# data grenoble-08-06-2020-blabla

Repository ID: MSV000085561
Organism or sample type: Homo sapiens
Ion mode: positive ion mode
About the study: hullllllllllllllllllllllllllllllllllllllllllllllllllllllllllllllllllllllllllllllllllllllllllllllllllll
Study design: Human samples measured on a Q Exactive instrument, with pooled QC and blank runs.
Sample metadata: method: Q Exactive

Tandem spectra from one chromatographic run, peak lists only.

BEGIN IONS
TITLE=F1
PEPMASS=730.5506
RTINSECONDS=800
60.0826 8
71.0748 4
86.0984 34
87.1017 2
98.9861 3
104.1090 3
125.0020 22
184.0764 100
185.0799 8
END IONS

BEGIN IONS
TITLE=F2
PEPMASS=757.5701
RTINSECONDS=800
60.0826 8
71.0749 4
86.0984 40
87.1017 3
98.9862 3
104.1091 4
125.0020 25
184.0764 100
185.0798 8
757.5709 28
END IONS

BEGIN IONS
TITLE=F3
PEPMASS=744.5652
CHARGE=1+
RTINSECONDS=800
55.0559 1
57.0716 1
60.0826 9
67.0562 2
71.0748 3
81.0719 2
86.0984 40
95.0875 2
98.9862 3
104.1091 4
109.1030 1
125.0020 24
184.0763 100
185.0800 2
603.5433 4
744.5725 55
END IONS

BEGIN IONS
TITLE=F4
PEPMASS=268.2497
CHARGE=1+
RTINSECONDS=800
55.0559 3
57.0716 4
59.0329 32
61.0122 27
62.9915 4
69.0718 11
71.0872 4
73.0487 32
75.0280 43
77.0072 4
77.0436 75
79.0229 19
83.0873 5
87.0645 4
91.0594 91
93.0387 77
95.0179 4
97.1033 11
100.0598 16
102.0391 5
105.0751 26
111.1190 9
114.0756 17
116.0550 19
119.0909 9
128.0910 8
133.1067 12
142.1072 3
145.1062 3
147.1220 7
156.1233 3
161.1383 6
175.1545 5
227.2219 4
245.2334 100
268.2496 68
END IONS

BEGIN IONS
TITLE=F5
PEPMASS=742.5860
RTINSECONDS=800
55.0558 1
56.0512 1
57.0716 1
60.0826 8
67.0561 2
69.0718 2
71.0749 4
81.0719 2
86.0984 40
95.0874 2
98.9862 3
104.1091 4
125.0021 26
184.0764 100
601.5280 4
742.5856 62
END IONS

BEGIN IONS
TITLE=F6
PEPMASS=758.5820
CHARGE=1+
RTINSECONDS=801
60.0826 8
71.0748 4
86.0984 36
98.9862 3
104.1090 3
125.0020 23
184.0764 100
758.5809 59
END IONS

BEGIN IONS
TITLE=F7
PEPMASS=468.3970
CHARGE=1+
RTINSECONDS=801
55.0559 1
57.0716 32
59.0508 1
69.0717 2
71.0874 20
73.0666 3
81.0716 1
83.0874 2
85.0667 1
85.1032 13
87.0461 2
88.0858 1
89.0617 63
96.9474 2
97.1030 1
99.1187 2
102.0937 2
107.0725 1
130.0886 3
133.0882 14
177.1146 3
283.1804 1
306.0293 1
311.2988 3
368.3585 3
451.3699 73
468.3963 100
END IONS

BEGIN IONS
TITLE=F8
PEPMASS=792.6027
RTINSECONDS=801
55.0559 1
57.0716 3
60.0826 9
67.0561 3
71.0748 4
71.0874 3
79.0561 2
81.0718 2
85.1030 2
86.0984 41
91.0563 3
93.0719 2
95.0876 2
98.9862 3
104.1092 3
105.0721 2
125.0020 24
184.0764 100
185.0806 1
651.5443 6
792.5981 64
END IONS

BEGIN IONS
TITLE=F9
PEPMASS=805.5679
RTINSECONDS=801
55.0560 1
56.0512 2
57.0716 3
60.0825 8
67.0561 3
69.0718 1
71.0748 8
71.0875 2
79.0562 2
81.0719 3
83.0875 1
85.1032 1
86.0984 49
87.1017 5
91.0563 3
93.0719 1
95.0876 3
98.9861 3
104.1089 3
105.0721 2
109.1033 1
119.0877 1
125.0020 22
126.0055 1
146.9840 17
184.0763 80
185.0798 7
313.2780 1
622.4982 2
805.5661 100
END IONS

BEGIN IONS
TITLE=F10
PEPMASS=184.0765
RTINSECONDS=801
56.9439 3
58.9442 3
60.0825 11
71.0748 2
72.9390 6
73.9393 2
74.9394 3
86.0984 51
90.9496 3
91.9501 2
96.9550 2
98.9635 2
98.9861 3
104.1092 2
113.9658 8
114.9583 14
114.9672 6
115.9663 8
116.9741 23
117.9818 9
118.9694 6
125.0020 38
131.9767 4
132.9690 15
132.9788 3
133.9768 6
139.9904 7
140.9981 3
141.9855 9
143.0364 2
148.9641 3
155.9843 4
156.9938 2
160.9746 4
161.9721 8
184.0763 100
END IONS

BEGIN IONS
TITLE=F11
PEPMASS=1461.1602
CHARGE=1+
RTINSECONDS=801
56.0512 2
60.0825 9
71.0748 6
86.0984 43
87.1016 1
98.9862 6
104.1091 4
125.0020 29
184.0763 100
185.0797 3
1461.1577 25
END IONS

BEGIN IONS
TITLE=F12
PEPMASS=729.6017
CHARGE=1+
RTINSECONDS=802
60.0826 8
71.0749 3
86.0985 35
98.9863 3
104.1091 3
125.0021 23
184.0764 100
729.6021 54
END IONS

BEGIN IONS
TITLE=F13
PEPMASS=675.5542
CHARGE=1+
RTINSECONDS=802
60.0826 7
71.0748 3
86.0984 35
98.9861 2
104.1092 2
125.0021 23
184.0764 100
675.5540 53
END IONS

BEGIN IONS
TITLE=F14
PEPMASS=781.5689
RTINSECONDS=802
56.0512 2
57.0716 2
60.0825 9
67.0561 3
71.0748 6
71.0875 1
81.0720 2
83.0877 1
86.0984 47
87.1017 6
95.0875 2
98.9861 4
104.1092 4
125.0020 28
126.0057 1
146.9841 10
184.0763 100
185.0800 13
781.5674 92
END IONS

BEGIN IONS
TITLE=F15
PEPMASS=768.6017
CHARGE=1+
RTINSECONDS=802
57.0717 1
60.0825 9
71.0748 4
86.0984 42
98.9862 3
104.1090 3
125.0020 25
184.0763 100
185.0798 2
627.5451 2
768.5977 60
END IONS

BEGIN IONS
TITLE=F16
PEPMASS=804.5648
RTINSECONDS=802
55.0560 2
56.0513 2
57.0716 4
60.0826 7
67.0561 3
69.0719 1
71.0748 7
71.0874 3
79.0562 2
81.0718 3
83.0875 1
85.1031 1
86.0984 47
91.0563 5
93.0720 1
95.0875 4
97.1032 1
98.9861 3
104.1091 3
105.0721 2
107.0879 1
109.1032 1
119.0874 1
125.0020 21
131.0878 1
133.1035 1
146.9841 18
184.0763 72
185.0798 1
313.2781 2
621.4908 3
804.5640 100
END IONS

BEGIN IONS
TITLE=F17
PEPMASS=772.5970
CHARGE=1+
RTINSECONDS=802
60.0825 8
71.0748 4
86.0984 38
98.9862 3
104.1090 3
125.0020 25
184.0763 100
185.0798 1
772.5967 53
END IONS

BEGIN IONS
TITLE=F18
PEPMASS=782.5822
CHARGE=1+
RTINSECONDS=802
56.0512 1
60.0826 10
71.0748 4
86.0984 40
98.9862 3
104.1091 3
125.0020 26
184.0763 100
782.5811 51
END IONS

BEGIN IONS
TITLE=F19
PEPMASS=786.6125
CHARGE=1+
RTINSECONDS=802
56.0512 1
60.0826 9
71.0749 4
86.0984 39
87.1017 2
98.9862 3
104.1090 3
125.0020 24
184.0764 100
185.0799 4
186.0806 2
786.6102 59
END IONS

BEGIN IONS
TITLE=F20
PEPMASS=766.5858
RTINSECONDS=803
56.0512 1
57.0716 2
60.0825 8
67.0561 2
71.0748 4
79.0563 1
81.0718 1
86.0984 41
91.0561 1
95.0873 1
98.9863 3
104.1090 3
125.0020 25
184.0763 100
625.5283 3
766.5850 59
END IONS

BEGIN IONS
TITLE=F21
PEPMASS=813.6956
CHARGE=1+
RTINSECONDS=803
56.0512 1
60.0826 10
71.0748 4
86.0984 43
87.1016 3
98.9862 4
104.1091 4
125.0020 27
184.0764 100
185.0798 9
186.0810 3
END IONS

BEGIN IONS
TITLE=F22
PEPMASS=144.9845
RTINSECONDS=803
62.9309 27
71.0511 2
80.9417 2
99.0461 9
103.9574 4
121.9683 100
127.0411 3
144.9844 23
END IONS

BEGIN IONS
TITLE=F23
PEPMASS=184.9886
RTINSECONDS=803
57.9365 6
58.9444 9
74.9395 10
75.9471 6
84.9476 2
87.1018 3
91.9425 2
92.9501 6
93.9581 1
98.9633 11
99.9711 1
102.9583 5
110.9608 1
113.9658 1
114.9584 58
115.9662 39
116.9741 100
117.9819 35
120.9671 7
125.0022 1
125.9745 2
126.0932 2
132.9690 55
133.9769 20
139.9901 27
140.9980 9
143.9609 4
143.9833 3
148.9642 11
150.9798 6
155.9853 14
156.9934 12
161.9720 32
171.9805 4
179.9824 6
184.9885 11
END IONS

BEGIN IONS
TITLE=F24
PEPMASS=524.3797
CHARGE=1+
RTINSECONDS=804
56.0512 1
57.0717 2
58.0670 1
60.0826 13
71.0750 4
71.0875 2
85.1031 1
86.0984 40
96.9467 1
98.9862 2
104.1091 64
125.0020 20
184.0763 78
341.3109 2
506.3703 3
524.3793 100
END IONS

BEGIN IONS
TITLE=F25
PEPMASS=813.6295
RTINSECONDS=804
56.0512 1
60.0826 10
71.0749 4
86.0984 45
87.1016 4
98.9862 4
104.1091 3
125.0021 29
126.0055 1
184.0764 100
185.0799 9
186.0808 3
END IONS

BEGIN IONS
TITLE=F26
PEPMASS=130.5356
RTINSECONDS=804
51.9416 6
56.0511 8
67.0556 3
67.9367 28
68.9445 4
72.0827 3
72.9618 3
74.0982 4
76.0032 8
82.1095 3
84.0463 52
84.0828 60
85.0088 97
88.0064 15
94.0141 25
97.0113 24
97.0174 32
108.0249 100
111.0222 13
115.9661 4
118.9452 9
119.9530 8
126.9740 14
128.9538 9
END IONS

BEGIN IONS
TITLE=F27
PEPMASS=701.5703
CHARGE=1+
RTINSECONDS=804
60.0825 8
71.0748 3
86.0984 34
98.9862 3
104.1092 3
125.0020 22
184.0763 100
701.5697 56
END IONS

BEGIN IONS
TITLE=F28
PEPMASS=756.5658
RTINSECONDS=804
60.0826 9
71.0748 4
86.0984 38
98.9861 2
104.1091 3
125.0020 23
184.0763 100
756.5645 60
END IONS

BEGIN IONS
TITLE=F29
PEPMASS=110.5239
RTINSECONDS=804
72.9392 2
78.0006 5
87.0060 100
87.0495 1
88.0061 12
96.0114 13
97.0115 9
99.0150 2
106.0167 1
END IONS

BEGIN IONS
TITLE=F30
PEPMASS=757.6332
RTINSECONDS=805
60.0826 9
71.0748 5
86.0984 39
87.1016 3
98.9863 3
104.1091 4
125.0020 25
184.0763 100
185.0798 7
END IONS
